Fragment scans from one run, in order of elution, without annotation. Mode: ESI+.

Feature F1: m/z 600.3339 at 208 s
mass/charge,Int. %
89.0584,35
113.9397,33
133.0857,100
134.0914,35
144.0846,28
194.0638,28
217.1014,32
239.1509,49
261.1359,30
282.1341,28
303.1406,29
305.1584,45
328.6927,29
364.2110,32
393.2093,50
455.2544,29
531.4963,30
533.0098,30
536.2918,28
581.3217,32
597.8443,42
600.3422,73

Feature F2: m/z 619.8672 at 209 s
mass/charge,Int. %
89.0593,67
111.0454,44
111.0741,41
133.0871,100
137.0565,47
153.0516,47
177.1152,70
217.1031,58
221.1371,63
283.1720,63
287.1483,80
305.1586,69
324.6971,46
331.1732,62
349.6803,42
375.2002,56
437.2386,46
471.8091,44
481.2598,49
507.2683,47
611.3635,76
611.8670,43

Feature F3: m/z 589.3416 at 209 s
mass/charge,Int. %
87.0446,39
89.0574,32
89.0616,32
111.0415,30
133.0856,100
155.0650,29
169.0001,28
203.0582,35
221.1376,32
239.1519,31
283.1747,59
287.1449,43
304.1730,32
386.2199,35
463.2466,41
503.2600,29
521.8336,39
532.0097,30
537.1623,41
544.2627,30
578.8463,31
589.3391,32

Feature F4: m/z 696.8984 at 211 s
mass/charge,Int. %
89.0617,47
111.0447,49
133.0859,81
157.0941,40
177.1133,64
201.1081,36
233.0703,47
239.1426,49
242.1453,37
261.1377,37
305.1599,44
331.1770,47
394.2046,55
481.2592,68
589.4790,36
608.6494,37
674.8620,44
677.8737,38
686.4166,55
688.3804,91
688.8847,100
689.3997,46

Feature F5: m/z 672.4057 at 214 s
mass/charge,Int. %
89.0592,53
133.0879,99
161.0859,58
177.1079,60
250.1325,52
261.1272,77
328.6927,53
348.2096,58
371.1754,53
415.2339,53
417.0832,51
432.1743,50
482.2626,85
489.1207,54
513.2992,57
518.2112,53
569.3048,60
570.3210,69
611.8513,71
664.4041,98
665.3421,78
667.3774,100

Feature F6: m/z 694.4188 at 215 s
mass/charge,Int. %
111.8505,27
133.0856,100
153.0588,37
155.0773,29
195.1256,24
221.1437,26
259.1093,32
304.1207,25
309.1858,25
347.1418,38
375.2129,29
393.2011,26
525.2877,40
569.3147,38
613.3297,41
668.3243,25
670.6390,29
686.4207,27
686.9205,48
688.3728,80
688.8909,40
689.3994,41

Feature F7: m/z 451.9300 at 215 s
mass/charge,Int. %
89.0608,42
90.0600,37
91.0494,33
113.0597,43
124.0804,38
133.0841,61
134.0923,33
157.0865,42
166.0896,36
177.1131,100
196.0849,31
197.1135,37
243.9255,35
313.2047,34
314.9769,33
315.1075,44
327.2066,44
344.9821,37
347.0974,33
348.0461,33
369.2321,32
441.2679,36

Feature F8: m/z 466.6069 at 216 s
mass/charge,Int. %
87.0506,32
89.0582,54
102.0666,29
109.0634,24
111.0719,27
113.0574,24
133.0847,100
133.1076,30
134.0936,33
142.0941,24
177.1191,39
178.1106,24
201.1109,24
221.1404,29
270.1494,27
308.1730,27
327.2237,29
371.2290,25
415.2594,39
426.2557,25
462.1942,27
463.9054,29

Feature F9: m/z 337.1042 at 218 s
mass/charge,Int. %
81.0672,28
151.1050,25
218.9876,18
228.9538,18
237.9319,9
245.1491,22
256.9763,22
261.0427,5
270.8722,25
274.0584,22
296.8533,20
297.1342,31
304.0516,10
328.1271,25
331.2132,18
337.1066,100

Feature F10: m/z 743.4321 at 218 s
mass/charge,Int. %
89.0602,97
131.0674,31
133.0851,77
134.0888,27
177.1103,53
197.0829,29
221.1310,26
305.1582,25
349.1747,25
481.2639,43
482.3383,26
648.2392,25
657.3717,35
699.8895,26
725.8704,35
732.9125,36
733.3983,23
733.9320,31
740.4078,37
740.9306,47
741.4226,45
743.4248,100

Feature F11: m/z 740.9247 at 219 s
mass/charge,Int. %
87.0427,16
133.0859,100
177.1114,64
195.1191,18
221.1404,17
261.1390,17
283.1712,21
302.1652,20
327.2105,20
371.2289,27
375.2000,18
378.0086,24
415.2582,30
437.2391,21
514.7955,16
536.3145,19
566.5671,18
699.4005,17
718.7164,17
727.3226,17
732.4072,21
738.9601,23

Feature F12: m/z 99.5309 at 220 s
mass/charge,Int. %
87.0056,40
90.5268,32
96.5126,26
97.0289,100
99.5298,33

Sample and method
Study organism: Homo sapiens
Acquired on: maXis
Study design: Personal beauty products brought in by volunteers were analysed by LC-MS/MS to catalogue ingredients that later appear on skin. The products were sampled before the study (T0) and when volunteers returned to their normal routine (weeks 7-9). Each run is one product from one volunteer.
Method: UPLC-Q-TOF maXis positive mode
Material: personal beauty product
Project: Personal Beauty products used during T0 and T7-T9
